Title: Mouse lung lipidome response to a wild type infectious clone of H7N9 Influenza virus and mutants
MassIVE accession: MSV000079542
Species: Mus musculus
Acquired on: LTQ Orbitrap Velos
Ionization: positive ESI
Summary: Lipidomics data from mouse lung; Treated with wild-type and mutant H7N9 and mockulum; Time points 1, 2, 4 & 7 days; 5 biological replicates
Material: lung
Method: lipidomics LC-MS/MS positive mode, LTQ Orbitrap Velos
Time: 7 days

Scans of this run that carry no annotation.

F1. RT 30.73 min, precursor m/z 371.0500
| m/z | rel. int. |
|---|---|
| 355.020 | 516 |
| 353.126 | 195 |
| 328.947 | 906 |
| 325.238 | 49 |
| 311.094 | 106 |
| 294.926 | 122 |
| 268.741 | 43 |
| 259.108 | 999 |
| 241.088 | 262 |
| 194.979 | 218 |
| 146.977 | 214 |
| 128.974 | 244 |
| 111.020 | 44 |

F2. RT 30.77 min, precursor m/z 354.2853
| m/z | rel. int. |
|---|---|
| 337.230 | 323 |
| 336.308 | 93 |
| 309.295 | 39 |
| 266.958 | 142 |
| 175.045 | 718 |
| 103.039 | 999 |

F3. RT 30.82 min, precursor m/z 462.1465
| m/z | rel. int. |
|---|---|
| 445.178 | 999 |
| 444.529 | 200 |
| 443.506 | 62 |
| 417.267 | 91 |
| 402.319 | 30 |
| 399.232 | 60 |

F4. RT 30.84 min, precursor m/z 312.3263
| m/z | rel. int. |
|---|---|
| 295.189 | 424 |
| 294.268 | 999 |
| 284.331 | 184 |
| 277.224 | 114 |
| 276.294 | 287 |
| 270.266 | 134 |
| 269.222 | 72 |
| 267.150 | 563 |
| 266.266 | 98 |
| 254.099 | 110 |
| 253.243 | 214 |
| 252.183 | 93 |
| 249.029 | 80 |
| 238.150 | 121 |
| 183.087 | 94 |
| 181.085 | 74 |
| 168.210 | 93 |
| 138.028 | 93 |

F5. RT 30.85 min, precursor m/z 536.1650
| m/z | rel. int. |
|---|---|
| 415.037 | 446 |
| 359.029 | 152 |
| 344.976 | 216 |
| 341.018 | 112 |
| 326.966 | 67 |
| 299.062 | 999 |
| 281.051 | 793 |
| 239.095 | 54 |
| 225.043 | 40 |
| 223.064 | 117 |
| 221.084 | 120 |
| 167.055 | 107 |
| 149.045 | 581 |
| 147.066 | 42 |

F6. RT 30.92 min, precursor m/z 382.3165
| m/z | rel. int. |
|---|---|
| 365.290 | 143 |
| 364.208 | 337 |
| 338.167 | 45 |
| 337.161 | 331 |
| 323.281 | 115 |
| 322.252 | 49 |
| 175.077 | 601 |
| 103.019 | 999 |

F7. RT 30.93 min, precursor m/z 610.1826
| m/z | rel. int. |
|---|---|
| 418.996 | 50 |
| 415.037 | 93 |
| 400.984 | 107 |
| 355.070 | 999 |
| 344.977 | 44 |
| 299.062 | 177 |
| 285.010 | 283 |
| 281.051 | 137 |
| 266.999 | 41 |
| 239.095 | 123 |
| 221.084 | 282 |
| 167.055 | 33 |
| 149.045 | 153 |

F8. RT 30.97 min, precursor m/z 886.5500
| m/z | rel. int. |
|---|---|
| 869.737 | 150 |
| 868.761 | 844 |
| 850.733 | 244 |
| 827.576 | 139 |
| 826.532 | 101 |
| 823.851 | 76 |
| 805.644 | 80 |
| 799.643 | 992 |
| 756.678 | 89 |
| 710.662 | 68 |
| 701.679 | 999 |
| 683.691 | 158 |
| 682.556 | 87 |
| 626.660 | 714 |
| 624.404 | 118 |
| 600.243 | 80 |
| 509.254 | 115 |
| 496.445 | 106 |

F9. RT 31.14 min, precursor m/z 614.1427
| m/z | rel. int. |
|---|---|
| 597.179 | 660 |
| 596.561 | 133 |
| 595.600 | 52 |
| 579.097 | 999 |
| 533.450 | 32 |
| 505.078 | 53 |
| 415.342 | 30 |
| 359.119 | 122 |
| 358.001 | 61 |
| 357.135 | 132 |
| 356.134 | 42 |
| 355.155 | 37 |

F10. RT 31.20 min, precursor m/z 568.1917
| m/z | rel. int. |
|---|---|
| 551.401 | 30 |
| 550.431 | 60 |
| 549.674 | 33 |
| 523.449 | 124 |
| 519.146 | 999 |
| 505.469 | 79 |
| 463.188 | 33 |
| 371.060 | 430 |

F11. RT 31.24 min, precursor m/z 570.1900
| m/z | rel. int. |
|---|---|
| 553.481 | 148 |
| 552.202 | 101 |
| 525.200 | 74 |
| 521.065 | 999 |
| 507.483 | 111 |
| 373.136 | 222 |
| 372.095 | 62 |
| 371.145 | 140 |

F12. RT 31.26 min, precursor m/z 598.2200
| m/z | rel. int. |
|---|---|
| 521.783 | 43 |
| 521.120 | 999 |
| 520.210 | 94 |
| 505.117 | 67 |
| 373.049 | 324 |
| 372.064 | 92 |
| 371.070 | 121 |

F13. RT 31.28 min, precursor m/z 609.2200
| m/z | rel. int. |
|---|---|
| 591.471 | 999 |
| 590.469 | 407 |
| 573.623 | 156 |
| 564.525 | 252 |
| 563.426 | 229 |
| 553.294 | 186 |
| 551.407 | 427 |
| 550.533 | 180 |
| 549.440 | 355 |
| 546.476 | 271 |
| 545.562 | 222 |
| 535.336 | 319 |
| 533.520 | 218 |
| 521.345 | 341 |
| 511.494 | 207 |
| 477.424 | 198 |
| 355.085 | 290 |
| 269.217 | 155 |

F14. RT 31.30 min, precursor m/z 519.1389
| m/z | rel. int. |
|---|---|
| 492.484 | 31 |
| 415.036 | 218 |
| 359.029 | 123 |
| 344.976 | 333 |
| 341.015 | 86 |
| 340.769 | 32 |
| 326.965 | 83 |
| 299.062 | 999 |
| 281.051 | 789 |
| 239.097 | 53 |
| 225.042 | 56 |
| 223.064 | 79 |
| 221.085 | 95 |
| 216.959 | 32 |
| 167.056 | 157 |
| 149.045 | 736 |
| 147.065 | 53 |
| 100.112 | 41 |

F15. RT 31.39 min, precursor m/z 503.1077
| m/z | rel. int. |
|---|---|
| 415.037 | 258 |
| 359.029 | 176 |
| 344.977 | 453 |
| 341.018 | 122 |
| 326.966 | 125 |
| 299.062 | 704 |
| 281.051 | 568 |
| 239.095 | 93 |
| 221.084 | 200 |
| 167.055 | 228 |
| 149.045 | 999 |
| 147.066 | 83 |

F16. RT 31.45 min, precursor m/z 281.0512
| m/z | rel. int. |
|---|---|
| 264.217 | 41 |
| 263.235 | 884 |
| 262.234 | 98 |
| 253.263 | 94 |
| 245.262 | 129 |
| 239.101 | 67 |
| 235.296 | 36 |
| 227.289 | 36 |
| 223.143 | 65 |
| 221.173 | 999 |
| 207.164 | 108 |
| 205.188 | 47 |
| 195.204 | 40 |
| 193.097 | 36 |
| 165.038 | 123 |
| 155.132 | 44 |
| 125.138 | 55 |
| 123.034 | 31 |

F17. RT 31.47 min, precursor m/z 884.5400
| m/z | rel. int. |
|---|---|
| 867.618 | 52 |
| 866.600 | 392 |
| 824.637 | 31 |
| 798.510 | 83 |
| 797.543 | 999 |
| 699.630 | 274 |
| 624.692 | 31 |
| 600.349 | 47 |
| 321.757 | 37 |

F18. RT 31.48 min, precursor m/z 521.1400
| m/z | rel. int. |
|---|---|
| 505.101 | 999 |
| 503.420 | 52 |
| 502.425 | 62 |
| 283.038 | 297 |
| 282.069 | 107 |
| 281.043 | 221 |

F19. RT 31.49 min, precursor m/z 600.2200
| m/z | rel. int. |
|---|---|
| 523.130 | 999 |
| 522.178 | 120 |
| 521.229 | 41 |
| 507.126 | 73 |
| 375.051 | 221 |
| 374.087 | 105 |
| 373.052 | 153 |
| 372.202 | 43 |

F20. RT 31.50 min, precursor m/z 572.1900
| m/z | rel. int. |
|---|---|
| 563.680 | 31 |
| 555.405 | 78 |
| 554.475 | 125 |
| 523.077 | 999 |
| 514.386 | 38 |
| 509.171 | 34 |
| 467.200 | 50 |
| 375.154 | 133 |
| 374.143 | 60 |
| 373.067 | 140 |

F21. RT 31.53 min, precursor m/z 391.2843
| m/z | rel. int. |
|---|---|
| 373.245 | 36 |
| 279.085 | 999 |
| 261.007 | 238 |
| 233.021 | 39 |
| 166.936 | 183 |
| 148.940 | 934 |
| 113.055 | 351 |
| 71.065 | 134 |

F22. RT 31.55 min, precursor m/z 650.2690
| m/z | rel. int. |
|---|---|
| 633.367 | 338 |
| 632.551 | 999 |
| 631.598 | 427 |
| 618.262 | 192 |
| 615.371 | 165 |
| 605.437 | 518 |
| 604.429 | 167 |
| 592.370 | 244 |
| 589.688 | 171 |
| 587.531 | 407 |
| 574.403 | 215 |
| 573.402 | 167 |
| 555.109 | 232 |
| 519.186 | 375 |
| 518.445 | 249 |
| 477.152 | 178 |
| 465.496 | 374 |
| 344.365 | 153 |

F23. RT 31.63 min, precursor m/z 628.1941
| m/z | rel. int. |
|---|---|
| 611.571 | 94 |
| 610.594 | 131 |
| 609.662 | 89 |
| 593.414 | 53 |
| 592.641 | 31 |
| 582.831 | 41 |
| 567.746 | 41 |
| 565.005 | 83 |
| 529.339 | 38 |
| 505.167 | 37 |
| 445.066 | 58 |
| 371.061 | 110 |
| 355.194 | 68 |
| 342.333 | 366 |
| 341.263 | 999 |
| 339.366 | 38 |
| 269.165 | 34 |

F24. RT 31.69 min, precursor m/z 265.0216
| m/z | rel. int. |
|---|---|
| 248.208 | 50 |
| 247.151 | 999 |
| 246.151 | 80 |
| 233.046 | 37 |
| 229.239 | 99 |
| 223.175 | 39 |
| 219.143 | 109 |
| 209.147 | 65 |
| 207.129 | 134 |
| 205.231 | 71 |
| 195.098 | 69 |
| 183.085 | 44 |
| 169.117 | 37 |
| 165.213 | 54 |
| 151.163 | 36 |
| 149.100 | 121 |
| 137.150 | 94 |
| 123.007 | 71 |

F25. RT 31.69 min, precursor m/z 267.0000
| m/z | rel. int. |
|---|---|
| 267.000 | 999 |
| 261.975 | 5 |
| 251.989 | 5 |
| 250.969 | 8 |
| 249.184 | 12 |
| 209.077 | 7 |
| 169.086 | 19 |
| 121.101 | 7 |
| 116.968 | 10 |
| 109.102 | 7 |
| 98.984 | 11 |

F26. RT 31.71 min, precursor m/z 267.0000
| m/z | rel. int. |
|---|---|
| 250.037 | 57 |
| 249.163 | 999 |
| 248.195 | 127 |
| 239.237 | 74 |
| 231.204 | 197 |
| 225.262 | 56 |
| 222.977 | 60 |
| 221.171 | 76 |
| 211.171 | 299 |
| 207.117 | 68 |
| 195.229 | 41 |
| 193.039 | 59 |
| 179.147 | 93 |
| 169.134 | 198 |
| 165.196 | 57 |
| 155.152 | 66 |
| 151.132 | 46 |
| 123.126 | 90 |

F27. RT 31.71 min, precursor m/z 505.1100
| m/z | rel. int. |
|---|---|
| 417.035 | 436 |
| 361.027 | 152 |
| 346.975 | 373 |
| 345.977 | 95 |
| 344.976 | 116 |
| 343.016 | 118 |
| 328.964 | 106 |
| 301.059 | 468 |
| 300.063 | 159 |
| 299.062 | 401 |
| 283.049 | 377 |
| 282.052 | 147 |
| 281.052 | 355 |
| 221.084 | 150 |
| 167.055 | 218 |
| 151.042 | 274 |
| 150.044 | 101 |
| 149.045 | 999 |

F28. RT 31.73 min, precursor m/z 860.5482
| m/z | rel. int. |
|---|---|
| 831.892 | 62 |
| 773.513 | 226 |
| 673.922 | 58 |
| 653.538 | 106 |
| 611.175 | 58 |
| 590.303 | 60 |
| 536.054 | 64 |
| 449.516 | 53 |
| 417.222 | 55 |
| 398.093 | 55 |
| 264.204 | 62 |
| 250.970 | 89 |
| 248.990 | 65 |
| 207.998 | 880 |
| 185.078 | 114 |
| 184.073 | 999 |
| 120.966 | 394 |
| 110.022 | 76 |

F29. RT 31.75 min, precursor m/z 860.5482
| m/z | rel. int. |
|---|---|
| 842.650 | 922 |
| 824.552 | 152 |
| 806.734 | 62 |
| 801.689 | 115 |
| 773.521 | 616 |
| 772.453 | 52 |
| 762.748 | 86 |
| 755.585 | 36 |
| 720.647 | 49 |
| 719.568 | 76 |
| 675.663 | 999 |
| 674.619 | 82 |
| 673.548 | 39 |
| 670.354 | 34 |
| 657.493 | 56 |
| 653.689 | 174 |
| 208.007 | 60 |
| 183.974 | 56 |

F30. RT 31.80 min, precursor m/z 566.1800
| m/z | rel. int. |
|---|---|
| 549.474 | 44 |
| 548.461 | 640 |
| 547.717 | 90 |
| 522.447 | 33 |
| 521.047 | 999 |
| 506.323 | 31 |
| 503.222 | 84 |
| 478.220 | 45 |
| 393.357 | 32 |
| 372.120 | 127 |
| 370.986 | 82 |
| 319.268 | 33 |
| 299.118 | 161 |
| 296.950 | 97 |
| 281.039 | 194 |
| 223.087 | 107 |
| 184.012 | 106 |

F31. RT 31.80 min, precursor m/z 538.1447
| m/z | rel. int. |
|---|---|
| 519.126 | 67 |
| 417.034 | 248 |
| 361.024 | 89 |
| 346.975 | 122 |
| 344.978 | 73 |
| 301.059 | 388 |
| 300.063 | 153 |
| 299.063 | 310 |
| 283.048 | 306 |
| 282.052 | 105 |
| 281.051 | 308 |
| 221.084 | 85 |
| 184.073 | 182 |
| 167.056 | 89 |
| 151.042 | 82 |
| 149.045 | 408 |
| 132.063 | 47 |
| 104.107 | 999 |

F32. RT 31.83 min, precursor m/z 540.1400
| m/z | rel. int. |
|---|---|
| 523.280 | 999 |
| 522.658 | 466 |
| 521.402 | 63 |
| 507.319 | 199 |
| 506.054 | 49 |
| 495.463 | 167 |
| 494.530 | 103 |
| 482.414 | 59 |
| 480.398 | 109 |
| 479.370 | 126 |
| 477.500 | 207 |
| 466.453 | 32 |
| 459.390 | 60 |
| 297.195 | 50 |
| 283.148 | 49 |
| 282.147 | 40 |
| 281.156 | 57 |
| 215.116 | 31 |

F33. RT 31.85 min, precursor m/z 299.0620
| m/z | rel. int. |
|---|---|
| 281.191 | 999 |
| 211.783 | 668 |
| 209.166 | 543 |
| 165.120 | 606 |
| 111.044 | 810 |

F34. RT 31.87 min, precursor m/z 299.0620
| m/z | rel. int. |
|---|---|
| 283.027 | 911 |
| 282.209 | 187 |
| 281.112 | 999 |
| 267.229 | 66 |
| 263.205 | 101 |
| 257.190 | 107 |
| 254.120 | 172 |
| 253.061 | 205 |
| 239.195 | 396 |
| 235.163 | 50 |
| 223.118 | 53 |
| 217.124 | 52 |
| 215.138 | 58 |
| 211.132 | 177 |
| 207.032 | 52 |
| 199.014 | 266 |
| 185.130 | 145 |
| 101.034 | 65 |

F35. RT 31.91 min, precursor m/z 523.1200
| m/z | rel. int. |
|---|---|
| 507.143 | 423 |
| 505.323 | 999 |
| 504.592 | 635 |
| 477.318 | 202 |
| 460.402 | 125 |
| 459.500 | 116 |
| 301.022 | 347 |
| 300.126 | 177 |
| 299.088 | 731 |
| 298.200 | 137 |
| 297.044 | 246 |
| 285.071 | 143 |
| 283.063 | 969 |
| 282.043 | 330 |
| 281.051 | 847 |
| 225.054 | 472 |
| 224.008 | 136 |
| 223.050 | 604 |

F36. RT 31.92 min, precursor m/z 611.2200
| m/z | rel. int. |
|---|---|
| 419.998 | 50 |
| 418.998 | 46 |
| 416.037 | 159 |
| 401.980 | 87 |
| 356.071 | 999 |
| 355.069 | 712 |
| 345.977 | 54 |
| 300.063 | 164 |
| 299.062 | 140 |
| 286.010 | 210 |
| 285.010 | 325 |
| 282.052 | 131 |
| 281.051 | 134 |
| 240.096 | 61 |
| 239.094 | 138 |
| 222.085 | 120 |
| 221.084 | 246 |
| 149.045 | 225 |

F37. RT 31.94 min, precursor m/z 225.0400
| m/z | rel. int. |
|---|---|
| 211.006 | 47 |
| 208.957 | 999 |
| 207.902 | 53 |
| 207.051 | 374 |
| 197.100 | 33 |
| 189.120 | 43 |
| 183.005 | 136 |
| 179.201 | 64 |
| 165.053 | 30 |
| 151.174 | 39 |
| 141.065 | 35 |

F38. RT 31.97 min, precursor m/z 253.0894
| m/z | rel. int. |
|---|---|
| 236.003 | 71 |
| 235.177 | 999 |
| 225.096 | 42 |
| 217.140 | 158 |
| 211.033 | 590 |
| 208.245 | 37 |
| 207.211 | 261 |
| 197.102 | 92 |
| 195.067 | 630 |
| 193.167 | 192 |
| 189.032 | 52 |
| 179.090 | 92 |
| 177.111 | 54 |
| 175.083 | 63 |
| 153.071 | 34 |
| 151.119 | 66 |
| 127.140 | 34 |
| 59.067 | 352 |

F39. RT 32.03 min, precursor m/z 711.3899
| m/z | rel. int. |
|---|---|
| 694.207 | 114 |
| 693.382 | 558 |
| 675.411 | 133 |
| 667.648 | 72 |
| 666.562 | 105 |
| 653.463 | 999 |
| 648.599 | 234 |
| 639.340 | 66 |
| 637.495 | 92 |
| 635.469 | 109 |
| 613.592 | 195 |
| 594.453 | 74 |
| 589.694 | 85 |
| 587.481 | 122 |
| 581.286 | 99 |
| 575.511 | 77 |
| 517.416 | 74 |
| 437.357 | 105 |

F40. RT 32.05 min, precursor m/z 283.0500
| m/z | rel. int. |
|---|---|
| 283.049 | 999 |
| 267.017 | 23 |
| 266.019 | 6 |
| 227.048 | 7 |

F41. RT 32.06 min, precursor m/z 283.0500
| m/z | rel. int. |
|---|---|
| 266.912 | 507 |
| 265.246 | 999 |
| 247.231 | 209 |
| 227.052 | 122 |
| 225.171 | 34 |
| 223.085 | 76 |
| 199.114 | 35 |
| 185.152 | 38 |
| 177.160 | 31 |
| 151.123 | 33 |
| 149.139 | 30 |
| 133.050 | 41 |

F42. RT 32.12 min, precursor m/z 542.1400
| m/z | rel. int. |
|---|---|
| 525.289 | 999 |
| 524.502 | 906 |
| 523.491 | 164 |
| 507.432 | 559 |
| 506.354 | 102 |
| 497.366 | 434 |
| 496.480 | 113 |
| 495.272 | 113 |
| 484.138 | 106 |
| 481.529 | 100 |
| 479.436 | 526 |
| 478.433 | 109 |
| 461.404 | 156 |
| 443.378 | 112 |
| 437.393 | 90 |
| 419.319 | 114 |
| 321.098 | 87 |
| 215.037 | 86 |

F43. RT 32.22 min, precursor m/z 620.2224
| m/z | rel. int. |
|---|---|
| 603.494 | 999 |
| 602.495 | 779 |
| 601.663 | 394 |
| 585.040 | 349 |
| 574.675 | 122 |
| 564.442 | 162 |
| 562.440 | 170 |
| 561.327 | 142 |
| 560.097 | 353 |
| 557.461 | 222 |
| 555.317 | 90 |
| 544.507 | 84 |
| 528.514 | 95 |
| 525.405 | 105 |
| 522.598 | 102 |
| 426.967 | 102 |
| 425.984 | 80 |
| 420.423 | 87 |

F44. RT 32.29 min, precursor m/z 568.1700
| m/z | rel. int. |
|---|---|
| 550.269 | 176 |
| 549.562 | 79 |
| 523.248 | 999 |
| 522.074 | 71 |
| 521.229 | 88 |
| 519.241 | 280 |
| 505.596 | 199 |
| 491.371 | 86 |
| 450.534 | 52 |
| 371.192 | 129 |
| 309.150 | 46 |
| 301.064 | 144 |
| 299.939 | 83 |
| 299.062 | 135 |
| 297.197 | 50 |
| 283.156 | 80 |
| 229.189 | 51 |
| 225.201 | 51 |

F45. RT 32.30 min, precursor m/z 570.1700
| m/z | rel. int. |
|---|---|
| 553.438 | 830 |
| 552.440 | 674 |
| 551.663 | 134 |
| 525.195 | 999 |
| 521.249 | 380 |
| 512.340 | 121 |
| 510.434 | 197 |
| 507.240 | 542 |
| 489.410 | 121 |
| 485.249 | 141 |
| 483.320 | 210 |
| 465.293 | 131 |
| 440.345 | 188 |
| 371.228 | 221 |
| 311.282 | 160 |
| 301.061 | 100 |
| 282.037 | 158 |
| 215.076 | 116 |

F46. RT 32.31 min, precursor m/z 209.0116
| m/z | rel. int. |
|---|---|
| 193.009 | 999 |
| 191.980 | 42 |
| 191.168 | 496 |
| 181.178 | 61 |
| 167.065 | 117 |
| 153.149 | 54 |
| 151.093 | 78 |
| 149.044 | 82 |
| 135.057 | 37 |
| 121.114 | 55 |

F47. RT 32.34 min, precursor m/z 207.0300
| m/z | rel. int. |
|---|---|
| 207.032 | 999 |
| 192.980 | 43 |
| 191.001 | 33 |
| 189.165 | 34 |
| 164.930 | 71 |
| 125.071 | 913 |

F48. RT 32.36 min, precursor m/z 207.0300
| m/z | rel. int. |
|---|---|
| 204.040 | 841 |
| 196.951 | 98 |
| 195.968 | 39 |
| 192.961 | 886 |
| 189.784 | 99 |
| 189.077 | 999 |
| 179.972 | 58 |
| 179.076 | 71 |
| 165.997 | 113 |
| 165.124 | 258 |
| 161.112 | 221 |
| 151.161 | 252 |
| 149.018 | 93 |
| 147.180 | 164 |
| 139.017 | 40 |
| 129.038 | 41 |
| 125.058 | 408 |
| 123.130 | 109 |

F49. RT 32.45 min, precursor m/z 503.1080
| m/z | rel. int. |
|---|---|
| 415.037 | 275 |
| 359.028 | 154 |
| 344.977 | 451 |
| 341.018 | 109 |
| 326.966 | 116 |
| 299.062 | 939 |
| 281.051 | 710 |
| 239.095 | 95 |
| 236.092 | 55 |
| 221.085 | 210 |
| 167.056 | 210 |
| 149.045 | 999 |
| 147.066 | 74 |

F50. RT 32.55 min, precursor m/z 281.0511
| m/z | rel. int. |
|---|---|
| 263.271 | 999 |
| 245.253 | 262 |
| 236.148 | 49 |
| 235.118 | 167 |
| 225.178 | 42 |
| 223.062 | 52 |
| 221.081 | 203 |
| 209.122 | 44 |
| 205.232 | 74 |
| 203.872 | 62 |
| 203.094 | 51 |
| 195.202 | 69 |
| 193.208 | 143 |
| 161.087 | 112 |
| 151.139 | 60 |
| 123.060 | 51 |
| 113.110 | 47 |
| 105.005 | 49 |

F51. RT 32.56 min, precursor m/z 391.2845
| m/z | rel. int. |
|---|---|
| 373.254 | 52 |
| 279.113 | 999 |
| 260.969 | 254 |
| 166.961 | 236 |
| 148.961 | 989 |
| 113.050 | 346 |

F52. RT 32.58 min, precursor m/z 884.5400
| m/z | rel. int. |
|---|---|
| 867.608 | 54 |
| 866.623 | 324 |
| 848.609 | 82 |
| 798.370 | 44 |
| 797.541 | 999 |
| 743.564 | 35 |
| 699.672 | 299 |
| 681.665 | 38 |
| 468.509 | 30 |

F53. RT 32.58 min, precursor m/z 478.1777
| m/z | rel. int. |
|---|---|
| 463.112 | 454 |
| 462.444 | 399 |
| 360.670 | 450 |
| 319.105 | 557 |
| 259.148 | 560 |
| 230.954 | 391 |
| 206.200 | 376 |
| 196.875 | 415 |
| 170.796 | 414 |
| 153.947 | 405 |
| 129.987 | 452 |
| 113.060 | 704 |
| 109.101 | 627 |
| 109.065 | 490 |
| 100.112 | 999 |

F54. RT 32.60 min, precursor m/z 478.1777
| m/z | rel. int. |
|---|---|
| 461.220 | 366 |
| 460.365 | 916 |
| 459.409 | 196 |
| 446.264 | 78 |
| 433.304 | 921 |
| 432.436 | 89 |
| 428.952 | 80 |
| 420.324 | 183 |
| 419.292 | 108 |
| 416.370 | 94 |
| 415.178 | 290 |
| 381.303 | 140 |
| 371.028 | 999 |
| 237.045 | 305 |
| 169.108 | 89 |
| 141.031 | 87 |
| 123.094 | 124 |
| 109.115 | 79 |

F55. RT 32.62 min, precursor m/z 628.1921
| m/z | rel. int. |
|---|---|
| 611.632 | 140 |
| 610.651 | 143 |
| 609.618 | 122 |
| 593.207 | 49 |
| 583.460 | 72 |
| 570.294 | 70 |
| 568.325 | 36 |
| 565.497 | 73 |
| 547.405 | 36 |
| 505.183 | 162 |
| 489.076 | 130 |
| 487.345 | 35 |
| 371.181 | 158 |
| 343.327 | 35 |
| 342.287 | 246 |
| 341.310 | 999 |
| 269.253 | 88 |
| 203.203 | 35 |

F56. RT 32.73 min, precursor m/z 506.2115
| m/z | rel. int. |
|---|---|
| 491.081 | 840 |
| 490.400 | 303 |
| 489.377 | 999 |
| 488.338 | 214 |
| 477.422 | 147 |
| 465.356 | 91 |
| 462.372 | 346 |
| 461.682 | 342 |
| 447.319 | 191 |
| 444.384 | 187 |
| 403.087 | 100 |
| 395.190 | 123 |
| 372.111 | 715 |
| 371.141 | 155 |
| 342.215 | 148 |
| 283.049 | 297 |
| 281.065 | 107 |
| 225.125 | 144 |

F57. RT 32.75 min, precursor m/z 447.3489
| m/z | rel. int. |
|---|---|
| 431.971 | 36 |
| 431.142 | 874 |
| 430.281 | 95 |
| 429.437 | 131 |
| 392.176 | 34 |
| 391.153 | 153 |
| 357.123 | 155 |
| 355.182 | 32 |
| 343.012 | 40 |
| 335.331 | 44 |
| 307.164 | 365 |
| 289.098 | 999 |
| 195.168 | 31 |
| 149.030 | 69 |
| 141.065 | 829 |
| 99.018 | 198 |
| 85.088 | 212 |

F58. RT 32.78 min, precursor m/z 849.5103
| m/z | rel. int. |
|---|---|
| 831.491 | 839 |
| 793.555 | 62 |
| 775.514 | 165 |
| 762.656 | 75 |
| 757.615 | 78 |
| 695.540 | 110 |
| 664.595 | 153 |
| 603.630 | 63 |
| 575.480 | 60 |
| 549.484 | 87 |
| 521.346 | 78 |
| 465.497 | 70 |
| 387.313 | 157 |
| 385.239 | 999 |
| 383.219 | 77 |
| 311.159 | 158 |
| 295.197 | 70 |
| 293.201 | 136 |

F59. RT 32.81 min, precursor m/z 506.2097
| m/z | rel. int. |
|---|---|
| 490.144 | 748 |
| 489.364 | 229 |
| 488.410 | 457 |
| 487.345 | 283 |
| 461.271 | 879 |
| 460.054 | 66 |
| 448.138 | 95 |
| 443.375 | 175 |
| 419.312 | 68 |
| 418.228 | 127 |
| 407.314 | 84 |
| 371.181 | 999 |
| 297.178 | 147 |
| 283.968 | 183 |
| 283.093 | 236 |
| 282.107 | 117 |
| 281.109 | 131 |
| 155.009 | 190 |

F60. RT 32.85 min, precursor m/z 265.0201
| m/z | rel. int. |
|---|---|
| 248.104 | 99 |
| 247.252 | 999 |
| 229.147 | 165 |
| 223.139 | 103 |
| 219.213 | 114 |
| 209.151 | 121 |
| 207.137 | 188 |
| 206.107 | 60 |
| 205.132 | 112 |
| 191.159 | 141 |
| 189.123 | 90 |
| 181.107 | 98 |
| 177.126 | 70 |
| 149.068 | 73 |
| 137.146 | 55 |
| 131.107 | 62 |
| 123.075 | 54 |
| 109.124 | 95 |
